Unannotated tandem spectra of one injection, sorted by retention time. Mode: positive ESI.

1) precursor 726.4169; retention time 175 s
[726.4221]=4
[185.0773]=5
[184.0730]=100
[124.9984]=17
[86.0955]=20

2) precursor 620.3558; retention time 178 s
[620.3616]=6
[185.0770]=4
[184.0730]=100
[124.9996]=24
[104.1066]=3
[98.9841]=4
[86.0957]=31

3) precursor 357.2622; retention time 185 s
[357.2616]=100
[262.9996]=7
[260.2453]=6
[233.1546]=6
[233.0759]=7
[215.1024]=8
[201.1662]=8
[197.0813]=6
[193.0712]=6
[189.0863]=6
[181.0025]=7
[171.1166]=7
[160.0926]=6
[141.0531]=6
[137.0033]=6
[133.0626]=7
[131.0870]=13
[130.9879]=6
[121.1051]=7
[119.0839]=11
[117.0697]=18
[115.0580]=13
[111.0449]=7
[109.1039]=8
[105.0688]=13
[105.0432]=11
[95.0491]=6
[93.0687]=8
[91.0529]=11
[86.0850]=7
[84.0818]=8
[81.0682]=16
[81.0338]=8
[80.0564]=8
[79.0544]=11
[79.0198]=7

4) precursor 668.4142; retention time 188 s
[666.3998]=4
[341.3051]=3
[185.0751]=10
[184.0735]=100
[124.9987]=25
[98.9823]=3
[86.0961]=28

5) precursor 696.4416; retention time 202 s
[646.4089]=3
[185.0768]=6
[184.0730]=100
[124.9992]=18
[86.0960]=24

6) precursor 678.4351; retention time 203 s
[678.4335]=4
[185.0749]=7
[184.0731]=100
[124.9993]=24
[86.0959]=22

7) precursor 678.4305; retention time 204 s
[185.0752]=5
[184.0723]=100
[124.9992]=19
[86.0956]=24

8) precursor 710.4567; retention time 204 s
[185.0762]=9
[184.0727]=100
[124.9990]=21
[104.1073]=3
[86.0961]=22

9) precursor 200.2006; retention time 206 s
[200.2022]=100
[185.1172]=12
[182.1886]=9
[172.1086]=9
[118.9426]=11
[84.0798]=19
[82.0687]=12
[81.0740]=18

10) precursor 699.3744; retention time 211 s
[440.3461]=4
[439.3450]=10
[185.0756]=5
[184.0732]=100
[143.0094]=3
[124.9990]=25
[104.1098]=4
[98.9831]=3
[95.0850]=3
[86.0961]=31
[81.0328]=3

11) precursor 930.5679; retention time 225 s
[185.0751]=7
[184.0725]=100
[124.9996]=10
[86.0956]=15

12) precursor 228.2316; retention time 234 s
[228.2340]=100
[210.2151]=7
[209.1704]=7
[182.1903]=8
[168.0650]=11
[149.0641]=7
[146.9569]=6
[145.0153]=8
[133.1404]=7
[131.9711]=6
[130.9998]=9
[121.1023]=10
[119.0931]=9
[118.9667]=10
[108.9803]=3
[98.0955]=18
[95.0871]=8
[92.9440]=10
[84.0781]=9
[81.0663]=15

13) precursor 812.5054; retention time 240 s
[185.0760]=6
[184.0725]=100
[124.9989]=18
[86.0956]=19

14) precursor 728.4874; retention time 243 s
[728.4891]=5
[185.0768]=6
[184.0730]=100
[124.9999]=17
[86.0955]=25

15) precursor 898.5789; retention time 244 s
[185.0755]=5
[184.0731]=100
[124.9995]=11
[86.0959]=16

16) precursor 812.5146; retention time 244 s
[185.0763]=6
[184.0732]=100
[124.9995]=16
[86.0959]=21

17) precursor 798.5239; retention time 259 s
[185.0749]=5
[184.0728]=100
[124.9989]=14
[86.0957]=16

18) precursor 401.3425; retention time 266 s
[401.3426]=100
[384.3449]=14
[365.3235]=24
[271.2366]=11
[257.2194]=16
[253.1506]=11
[247.9403]=13
[229.0024]=11
[221.2166]=12
[217.1965]=13
[213.1665]=23
[211.1002]=21
[205.1982]=11
[197.1348]=12
[189.1348]=14
[185.0986]=16
[185.0732]=11
[184.0768]=32
[175.9132]=12
[173.1361]=21
[161.0975]=21
[158.1028]=11
[157.1023]=20
[156.9798]=11
[150.0944]=18
[131.0800]=14
[126.0965]=14
[115.0553]=22
[114.0527]=11
[107.0831]=40
[107.0493]=21
[105.0676]=22
[105.0401]=11
[93.0683]=51
[86.0947]=24
[79.0526]=22

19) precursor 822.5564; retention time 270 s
[185.0757]=5
[184.0730]=100
[124.9989]=16
[86.0958]=20

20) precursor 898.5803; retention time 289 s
[185.0764]=7
[184.0732]=100
[125.0003]=13
[86.0961]=19

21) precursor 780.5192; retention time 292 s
[185.0765]=7
[184.0728]=100
[124.9992]=20
[104.1065]=3
[91.0537]=3
[86.0959]=25
[81.0699]=3
[79.0546]=3

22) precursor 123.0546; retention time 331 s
[123.0529]=78
[96.0447]=51
[81.0527]=10
[80.0480]=100
[78.0318]=29

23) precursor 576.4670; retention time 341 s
[534.3943]=3
[532.4094]=8
[531.4101]=47
[345.2058]=11
[195.0323]=3
[185.0797]=6
[184.0734]=36
[169.2000]=4
[163.1973]=4
[124.9996]=10
[115.0219]=4
[107.0006]=4
[104.9999]=100
[97.1043]=3
[91.0379]=3
[86.9844]=4
[86.0949]=10
[85.1020]=4
[81.0691]=4
[79.0020]=4
[77.0046]=16

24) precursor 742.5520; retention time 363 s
[605.5502]=4
[601.5173]=4
[185.0770]=6
[184.0731]=100
[124.9988]=13
[95.0830]=4
[86.0959]=17
[81.0692]=6
[79.0534]=5

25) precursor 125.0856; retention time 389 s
[125.0827]=100
[98.9887]=26
[84.0809]=23
[84.0626]=21
[83.0614]=29
[81.0504]=48
[79.0373]=22

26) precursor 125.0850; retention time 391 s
[125.0834]=100
[84.0568]=69
[83.0594]=53

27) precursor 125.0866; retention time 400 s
[107.0570]=43
[85.0459]=23
[84.0592]=39
[84.0434]=26
[83.0618]=100

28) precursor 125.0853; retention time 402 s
[125.0858]=100
[107.0570]=27
[91.0526]=29
[84.0803]=27
[84.0557]=70
[83.0584]=70
[80.0512]=29

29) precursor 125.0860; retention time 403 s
[125.0837]=80
[107.0582]=28
[91.0528]=20
[83.0600]=100
[82.0633]=13
[81.0684]=17

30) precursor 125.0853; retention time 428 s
[108.0562]=23
[91.0548]=14
[85.0478]=23
[84.0455]=36
[83.0600]=100

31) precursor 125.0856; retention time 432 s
[125.0855]=93
[123.0798]=13
[107.0626]=32
[106.0629]=10
[105.0430]=9
[97.0462]=9
[96.0829]=10
[84.0658]=11
[84.0447]=21
[83.0590]=100

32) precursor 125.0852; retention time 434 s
[125.0822]=68
[109.0376]=9
[108.0664]=12
[107.0576]=15
[84.0630]=17
[84.0490]=18
[83.0591]=100
[81.0568]=20

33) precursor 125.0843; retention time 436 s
[125.0845]=97
[108.0631]=9
[108.0462]=10
[107.0608]=34
[106.0627]=10
[98.0590]=10
[97.0482]=11
[85.0427]=7
[84.0472]=34
[83.0597]=100

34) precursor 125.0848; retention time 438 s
[125.0818]=74
[116.9692]=6
[107.0592]=21
[98.0711]=7
[97.0457]=8
[96.0805]=8
[84.0570]=43
[83.0600]=100
[80.0486]=6

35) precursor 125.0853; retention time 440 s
[125.0819]=88
[107.0594]=27
[97.0471]=7
[85.0470]=5
[84.0677]=9
[84.0447]=16
[83.0598]=100
[81.0509]=15
[80.0507]=11

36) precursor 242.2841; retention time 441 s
[242.2858]=100
[226.1780]=7
[226.1464]=11
[213.1321]=7
[189.0723]=6
[188.1145]=8
[186.0975]=7
[185.1003]=12
[172.1107]=9
[172.0592]=4
[148.0832]=8
[147.0370]=9
[145.0407]=7
[139.0630]=9
[129.0492]=9
[118.0293]=9
[115.0135]=13
[113.0149]=7
[94.0659]=9
[78.0069]=8

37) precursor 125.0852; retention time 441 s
[125.0842]=55
[108.0773]=5
[108.0626]=4
[107.0621]=33
[97.0724]=4
[84.0441]=17
[83.0598]=100
[82.0503]=4
[78.9187]=4

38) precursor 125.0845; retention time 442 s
[125.0837]=82
[110.0432]=10
[108.0680]=13
[107.0608]=60
[105.0415]=6
[84.0616]=12
[84.0466]=12
[83.0599]=100
[82.0655]=8
[81.0515]=9

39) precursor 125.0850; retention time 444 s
[125.0827]=69
[108.0554]=8
[107.0592]=14
[98.8582]=5
[97.0730]=21
[96.0685]=5
[85.0505]=6
[84.0608]=24
[84.0429]=9
[83.0600]=100
[81.0527]=9
[80.0448]=7

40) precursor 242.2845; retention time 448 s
[242.2863]=100
[200.1089]=9
[159.0951]=9
[140.0473]=7
[132.0703]=8
[131.0213]=5
[129.0452]=19
[115.0120]=7
[111.0797]=9
[102.0197]=16
[85.1009]=15

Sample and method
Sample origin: Mus musculus
Acquired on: maXis
Health: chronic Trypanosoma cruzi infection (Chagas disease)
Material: heart tissue
Study: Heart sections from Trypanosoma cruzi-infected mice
